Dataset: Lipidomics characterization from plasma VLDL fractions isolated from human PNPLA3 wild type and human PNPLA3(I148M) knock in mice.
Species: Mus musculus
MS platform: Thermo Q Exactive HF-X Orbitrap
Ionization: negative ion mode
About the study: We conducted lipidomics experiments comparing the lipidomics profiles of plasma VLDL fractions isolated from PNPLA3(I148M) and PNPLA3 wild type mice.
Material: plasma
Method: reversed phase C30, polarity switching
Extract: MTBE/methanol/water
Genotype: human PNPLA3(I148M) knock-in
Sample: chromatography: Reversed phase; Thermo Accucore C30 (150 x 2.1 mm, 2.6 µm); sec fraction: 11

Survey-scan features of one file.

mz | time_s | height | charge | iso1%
382.1849 | 1524 | 5.2e4 | - | -
272.9594 | 1525 | 1.2e5 | - | -
245.0892 | 1525 | 1.2e5 | - | -
273.0847 | 1525 | 1.2e5 | - | -
235.9332 | 1525 | 7.1e4 | - | -
288.9367 | 1526 | 1.7e5 | - | -
265.0714 | 1527 | 1.3e5 | - | -
287.0697 | 1527 | 5.3e4 | - | -
400.1079 | 1527 | 5.3e4 | - | -
220.8775 | 1529 | 1.5e5 | - | -
221.8788 | 1529 | 8.2e4 | - | -
248.9449 | 1529 | 1.6e5 | - | -
224.8801 | 1529 | 1.0e5 | - | -
249.0063 | 1531 | 1.8e5 | - | -
288.1403 | 1531 | 6.9e4 | - | -
216.8796 | 1532 | 2.0e5 | - | -
219.8782 | 1532 | 1.7e5 | - | -
247.9834 | 1532 | 1.5e5 | - | -
303.8871 | 1532 | 1.2e5 | - | -
248.8296 | 1532 | 7.1e4 | - | -
301.5264 | 1535 | 8.5e4 | - | -
273.0342 | 1537 | 1.0e5 | - | -
363.8766 | 1537 | 7.6e4 | - | -
329.1584 | 1537 | 4.9e4 | - | -
434.8724 | 1541 | 8.1e4 | - | -
233.1256 | 1542 | 1.2e5 | - | -
203.0600 | 1542 | 1.0e5 | - | -
248.7304 | 1542 | 6.3e4 | - | -
372.9019 | 1543 | 1.6e5 | - | -
348.8596 | 1544 | 1.9e5 | - | -
247.9833 | 1544 | 1.4e5 | - | -
390.8714 | 1544 | 1.2e5 | - | -
209.9265 | 1544 | 1.2e5 | - | -
249.0100 | 1544 | 5.3e4 | - | -
205.8394 | 1544 | 5.3e4 | - | -
502.8602 | 1548 | 8.5e4 | - | -
570.8475 | 1548 | 7.5e4 | - | -
544.8478 | 1548 | 4.9e4 | - | -
440.8897 | 1549 | 1.2e5 | - | -
226.9178 | 1549 | 5.6e4 | - | -
249.0422 | 1551 | 1.9e5 | - | -
508.8765 | 1551 | 7.5e4 | - | -
224.9778 | 1554 | 6.4e4 | - | -
249.0504 | 1555 | 1.4e5 | - | -
222.8783 | 1566 | 4.8e4 | - | -
272.8991 | 1567 | 7.9e4 | - | -
249.0492 | 1568 | 2.0e5 | - | -
225.8971 | 1572 | 1.8e5 | - | -
248.9449 | 1572 | 9.1e4 | - | -
248.9973 | 1572 | 8.8e4 | - | -
224.9737 | 1575 | 6.7e4 | - | -
248.9497 | 1576 | 5.5e4 | - | -
209.9267 | 1580 | 5.2e4 | - | -
248.9449 | 1581 | 6.8e4 | - | -
225.8972 | 1583 | 1.5e5 | - | -
237.9307 | 1590 | 5.2e4 | - | -
224.9772 | 1592 | 6.7e4 | - | -
200.9192 | 1593 | 1.6e5 | - | -
248.9056 | 1593 | 1.3e5 | - | -
217.8653 | 1593 | 8.0e4 | - | -
250.8477 | 1593 | 5.6e4 | - | -
258.8782 | 1593 | 5.5e4 | - | -
209.9266 | 1593 | 5.2e4 | - | -
303.9139 | 1594 | 1.7e5 | - | -
236.9297 | 1594 | 1.3e5 | - | -
215.8683 | 1594 | 1.3e5 | - | -
390.8716 | 1594 | 8.1e4 | - | -
256.8813 | 1594 | 6.1e4 | - | -
229.9372 | 1594 | 5.8e4 | - | -
224.9736 | 1594 | 6.0e4 | - | -
266.9104 | 1598 | 4.9e4 | - | -
249.0478 | 1599 | 2.0e5 | - | -
248.9405 | 1601 | 8.6e4 | - | -
249.0420 | 1603 | 1.4e5 | - | -
245.9891 | 1603 | 4.8e4 | - | -
248.9450 | 1608 | 5.8e4 | - | -
249.0028 | 1611 | 6.8e4 | - | -
224.9730 | 1611 | 5.5e4 | - | -
202.9180 | 1612 | 1.3e5 | - | -
248.7302 | 1614 | 4.9e4 | - | -
248.9495 | 1626 | 6.6e4 | - | -
348.8582 | 1626 | 4.8e4 | - | -
225.8974 | 1627 | 6.8e4 | - | -
324.8691 | 1627 | 6.5e4 | - | -
249.9639 | 1627 | 5.1e4 | - | -
247.9832 | 1627 | 5.0e4 | - | -
248.9041 | 1636 | 2.0e5 | - | -
326.8658 | 1639 | 7.8e4 | - | -
212.8953 | 1639 | 4.8e4 | - | -
249.0502 | 1640 | 1.2e5 | - | -
248.8974 | 1645 | 1.8e5 | - | -
248.9494 | 1651 | 8.4e4 | - | -
316.9485 | 1653 | 5.0e4 | - | -
356.8884 | 1660 | 4.8e4 | - | -
229.9977 | 1665 | 5.1e4 | - | -
224.9741 | 1667 | 7.7e4 | - | -
281.0838 | 1673 | 5.7e4 | - | -
316.9485 | 1674 | 5.1e4 | - | -
269.9169 | 1676 | 6.3e4 | - | -
356.8884 | 1678 | 5.7e4 | - | -
446.9063 | 1678 | 5.2e4 | - | -
359.9030 | 1685 | 5.4e4 | - | -
245.9891 | 1685 | 5.2e4 | - | -
250.9808 | 1686 | 6.3e4 | - | -
225.8973 | 1686 | 1.3e5 | - | -
215.8683 | 1686 | 8.1e4 | - | -
224.9735 | 1686 | 7.6e4 | - | -
248.7300 | 1686 | 5.8e4 | - | -
438.8079 | 1686 | 5.2e4 | - | -
235.9332 | 1686 | 5.0e4 | - | -
248.9447 | 1687 | 1.2e5 | - | -
248.9973 | 1687 | 1.1e5 | - | -
265.0717 | 1687 | 5.3e4 | - | -
250.8475 | 1687 | 4.9e4 | - | -
236.9295 | 1688 | 1.1e5 | - | -
284.9430 | 1691 | 5.9e4 | - | -
248.9494 | 1693 | 1.1e5 | - | -
356.8881 | 1695 | 5.7e4 | - | -
235.9192 | 1696 | 5.6e4 | - | -
504.9008 | 1697 | 4.9e4 | - | -
229.0504 | 1699 | 5.3e4 | - | -
312.0428 | 1701 | 5.5e4 | - | -
227.7936 | 1704 | 5.5e4 | - | -
316.9482 | 1704 | 5.2e4 | - | -
304.9145 | 1704 | 5.2e4 | - | -
248.9371 | 1704 | 7.4e4 | - | -
248.9448 | 1707 | 1.5e5 | - | -
446.7682 | 1709 | 5.4e4 | - | -
325.1846 | 1711 | 6.7e4 | - | -
272.8989 | 1711 | 5.9e4 | - | -
242.1764 | 1712 | 5.5e4 | - | -
248.9538 | 1713 | 2.0e5 | - | -
358.8881 | 1713 | 5.0e4 | - | -
248.9494 | 1716 | 1.4e5 | - | -
356.8881 | 1716 | 5.8e4 | - | -
245.9890 | 1718 | 5.1e4 | - | -
236.9294 | 1721 | 8.9e4 | - | -
258.9164 | 1722 | 6.7e4 | - | -
249.9638 | 1722 | 5.3e4 | - | -
212.8954 | 1722 | 5.1e4 | - | -
438.8077 | 1723 | 5.0e4 | - | -
572.8876 | 1726 | 4.7e4 | - | -
253.0827 | 1730 | 4.7e4 | - | -
